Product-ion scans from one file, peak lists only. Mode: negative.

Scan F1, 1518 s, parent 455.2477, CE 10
mz	Rel. Int.
230.0120	1
318.8737	1
455.2470	100

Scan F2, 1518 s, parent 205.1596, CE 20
mz	Rel. Int.
205.0506	1
205.0868	1
205.1594	100

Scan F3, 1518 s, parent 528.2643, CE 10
mz	Rel. Int.
268.9825	2
312.9723	4
393.1711	1
528.2635	100

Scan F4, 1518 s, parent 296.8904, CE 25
mz	Rel. Int.
92.9273	100
102.9561	57
126.9042	4
183.1384	7
217.0865	10
238.8352	6
281.0156	6

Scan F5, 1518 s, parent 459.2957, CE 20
mz	Rel. Int.
102.9564	1
119.9469	3
129.9756	1
146.9658	1
254.8279	1
255.9220	1
264.8566	1
322.8155	1
459.2940	100

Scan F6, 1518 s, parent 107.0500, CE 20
mz	Rel. Int.
106.0420	2
106.9805	1
107.0499	100

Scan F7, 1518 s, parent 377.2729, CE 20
mz	Rel. Int.
104.9529	50
112.9843	15
128.8803	17
134.8934	10
172.8702	32
240.9276	8
292.9827	24
298.1442	100

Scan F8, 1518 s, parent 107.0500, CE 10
mz	Rel. Int.
105.9600	1
106.0411	1
106.9807	1
107.0500	100

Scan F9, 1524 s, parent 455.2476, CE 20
mz	Rel. Int.
182.8989	1
187.0059	1
230.0120	1
455.2468	100

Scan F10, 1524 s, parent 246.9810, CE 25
mz	Rel. Int.
118.9920	16
130.9920	100
180.9889	36
246.9809	48

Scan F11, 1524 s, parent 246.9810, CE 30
mz	Rel. Int.
118.9920	27
130.9920	100
180.9889	25
246.9809	22

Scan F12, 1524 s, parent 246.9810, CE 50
mz	Rel. Int.
57.9750	9
68.9950	7
79.9567	5
96.9594	15
118.9919	89
130.9919	100
180.9887	5

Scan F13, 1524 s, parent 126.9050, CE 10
mz	Rel. Int.
82.9439	1
126.9049	100

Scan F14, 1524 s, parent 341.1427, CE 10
mz	Rel. Int.
112.9847	1
206.8738	1
324.0692	1
341.1423	100

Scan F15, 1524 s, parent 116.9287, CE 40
mz	Rel. Int.
99.9257	100
116.9285	14

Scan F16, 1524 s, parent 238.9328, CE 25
mz	Rel. Int.
102.9567	100
112.9855	8
115.9205	4
116.9284	6
194.9058	8

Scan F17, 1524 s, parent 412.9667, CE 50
mz	Rel. Int.
79.9562	43
80.9638	11
92.9267	11
96.9590	66
99.9243	11
102.9282	18
107.0491	99
118.8936	5
118.9231	100
118.9915	42
119.9229	10
123.0438	9
128.9271	4
168.9884	40
178.9096	9
187.0061	77
194.0810	5
208.8236	8

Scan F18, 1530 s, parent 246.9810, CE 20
mz	Rel. Int.
118.9920	7
130.9920	85
178.0505	4
180.9889	43
246.9809	100

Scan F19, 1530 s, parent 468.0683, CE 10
mz	Rel. Int.
400.8310	1
468.0676	100

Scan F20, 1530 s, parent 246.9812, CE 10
mz	Rel. Int.
130.9922	8
178.0507	2
180.9891	8
246.9810	100

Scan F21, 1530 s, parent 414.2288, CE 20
mz	Rel. Int.
168.9884	1
169.9918	1
187.0062	1
357.1577	7
358.1612	1
369.9794	1
414.2281	100

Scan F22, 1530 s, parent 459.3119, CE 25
mz	Rel. Int.
102.9554	5
112.9842	4
140.8858	2
152.9946	2
186.8917	4
187.0059	5
249.1489	44
250.1521	4
254.8274	3
254.9162	2
414.1892	5
459.3121	100

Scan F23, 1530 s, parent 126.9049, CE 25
mz	Rel. Int.
82.9438	1
126.9047	100

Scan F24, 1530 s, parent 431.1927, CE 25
mz	Rel. Int.
100.9321	1
112.9843	1
117.0194	3
162.9144	2
177.9014	2
178.9099	7
230.0113	2
363.2200	2
413.1814	5
414.1878	4
431.1918	100

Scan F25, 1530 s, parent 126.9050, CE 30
mz	Rel. Int.
82.9438	1
126.9048	100

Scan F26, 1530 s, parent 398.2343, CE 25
mz	Rel. Int.
398.2335	100

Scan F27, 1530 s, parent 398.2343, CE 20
mz	Rel. Int.
194.9238	1
398.2335	100

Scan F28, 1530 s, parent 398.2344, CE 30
mz	Rel. Int.
148.9182	1
398.2336	100

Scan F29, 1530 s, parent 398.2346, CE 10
mz	Rel. Int.
398.2338	100

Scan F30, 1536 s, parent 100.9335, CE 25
mz	Rel. Int.
83.9307	8
100.9333	100

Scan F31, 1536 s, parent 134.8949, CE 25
mz	Rel. Int.
92.0253	1
99.9257	5
134.8946	100

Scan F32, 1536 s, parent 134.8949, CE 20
mz	Rel. Int.
92.0253	1
99.9257	1
134.8945	100

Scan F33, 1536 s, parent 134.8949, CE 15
mz	Rel. Int.
134.0612	2
134.8658	19
134.8945	100
135.0310	2
135.0449	4

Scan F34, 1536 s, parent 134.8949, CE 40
mz	Rel. Int.
99.9257	100
134.8946	78

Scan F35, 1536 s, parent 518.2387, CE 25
mz	Rel. Int.
101.9409	7
119.9469	7
145.9307	19
160.8421	4
384.2520	83
385.2588	8
416.2420	4
428.2418	99
429.2495	61
473.2395	100
518.2367	33

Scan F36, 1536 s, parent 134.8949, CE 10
mz	Rel. Int.
134.0612	4
134.8658	20
134.8945	100
135.0308	2
135.0449	4
135.0641	1

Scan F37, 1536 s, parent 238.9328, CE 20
mz	Rel. Int.
102.9567	100
112.9855	9
194.9058	6

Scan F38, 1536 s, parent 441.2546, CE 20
mz	Rel. Int.
61.9880	1
92.9277	1
116.9282	1
119.9468	5
121.9437	2
129.9753	1
146.9659	4
179.9023	1
220.8713	1
237.7988	1
237.8610	2
254.8277	1
256.8247	1
305.8486	1
314.7835	1
441.2530	100

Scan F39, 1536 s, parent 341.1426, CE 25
mz	Rel. Int.
84.9380	4
99.9250	7
100.9328	8
112.9844	2
116.9278	35
117.9277	3
279.1416	5
297.1522	19
298.1543	4
323.1317	3
341.1422	100

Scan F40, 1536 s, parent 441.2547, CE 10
mz	Rel. Int.
119.9465	1
129.9754	1
146.9658	2
305.8490	4
313.8808	1
315.8774	1
355.7543	1
372.7423	1
441.2530	100

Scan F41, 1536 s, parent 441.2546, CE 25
mz	Rel. Int.
61.9880	2
92.9275	1
94.9246	1
96.9597	1
101.9804	1
116.9281	1
119.9469	7
121.9440	2
129.9753	1
146.9658	3
179.9022	1
237.7988	1
237.8394	1
237.8608	1
238.8355	1
254.8278	2
256.8248	1
441.2530	100

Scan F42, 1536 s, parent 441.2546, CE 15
mz	Rel. Int.
119.9469	3
121.9436	1
129.9754	1
146.9659	3
179.9026	1
220.8712	1
237.8611	2
247.8905	1
254.8280	1
305.8493	3
372.7423	1
441.2530	100

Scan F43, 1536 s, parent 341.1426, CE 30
mz	Rel. Int.
84.9379	22
99.9250	16
100.9328	27
116.9278	100
117.9279	8
279.1417	12
297.1523	31
298.1544	7
323.1319	5
341.1422	73

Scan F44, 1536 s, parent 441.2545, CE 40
mz	Rel. Int.
61.9882	6
79.9569	2
92.9276	2
94.9246	2
96.9600	43
100.9331	2
116.9282	3
119.9469	9
121.9439	4
122.9756	4
146.9655	2
196.8688	3
238.8355	3
441.2529	100

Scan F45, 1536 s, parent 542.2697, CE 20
mz	Rel. Int.
268.9817	5
369.1733	100
370.1766	16
427.1320	22

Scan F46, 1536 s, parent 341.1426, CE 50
mz	Rel. Int.
84.9379	19
99.9249	19
100.9328	26
116.9277	100
117.9278	9
183.0114	12
184.0147	7
185.0075	4

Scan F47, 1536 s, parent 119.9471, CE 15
mz	Rel. Int.
61.9882	100
119.9468	13

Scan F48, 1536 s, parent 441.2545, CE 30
mz	Rel. Int.
61.9881	3
92.9276	2
94.9247	2
96.9600	3
101.9805	1
116.9280	1
119.9469	7
121.9440	3
129.9751	1
146.9657	3
238.8348	1
254.8275	2
256.8246	1
441.2530	100

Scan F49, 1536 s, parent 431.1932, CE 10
mz	Rel. Int.
117.0198	3
230.0120	1
431.1922	100

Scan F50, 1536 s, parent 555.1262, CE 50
mz	Rel. Int.
92.9264	5
94.9234	6
96.9587	26
117.0442	5
118.9913	35
133.0758	26
162.8408	6
268.9818	9
369.1731	100
370.1762	22
371.1719	7

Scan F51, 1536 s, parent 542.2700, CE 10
mz	Rel. Int.
312.9725	4
369.1739	100
370.1770	14
427.1319	7
542.2677	7

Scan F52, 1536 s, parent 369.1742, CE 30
mz	Rel. Int.
96.9593	6
118.9918	1
168.9887	2
369.1739	100

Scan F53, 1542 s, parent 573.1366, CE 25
mz	Rel. Int.
369.1732	100
370.1767	16
437.1607	56
438.1639	10

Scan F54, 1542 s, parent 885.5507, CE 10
mz	Rel. Int.
885.5491	100

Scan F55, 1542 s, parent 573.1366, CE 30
mz	Rel. Int.
369.1732	100
370.1766	16
437.1607	16

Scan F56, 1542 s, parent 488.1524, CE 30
mz	Rel. Int.
160.8421	1
453.1817	1
488.1509	100

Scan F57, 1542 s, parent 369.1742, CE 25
mz	Rel. Int.
96.9593	1
168.9887	3
218.9856	1
369.1739	100

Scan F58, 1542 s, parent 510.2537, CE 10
mz	Rel. Int.
238.9312	2
306.9188	3
374.9062	4
442.8936	1
510.2528	100

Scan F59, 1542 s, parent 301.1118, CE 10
mz	Rel. Int.
96.9213	1
112.9848	1
126.9044	2
164.8384	1
232.8966	1
232.9322	1
255.1613	1
301.1114	100

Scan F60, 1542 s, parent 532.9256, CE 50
mz	Rel. Int.
68.9942	9
96.9587	39
102.9321	13
130.9382	7
134.9615	14
134.9859	6
146.9220	14
184.9831	19
187.0056	4
200.9534	100
311.1317	5
437.2371	11

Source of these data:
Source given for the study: Homo sapiens
Title: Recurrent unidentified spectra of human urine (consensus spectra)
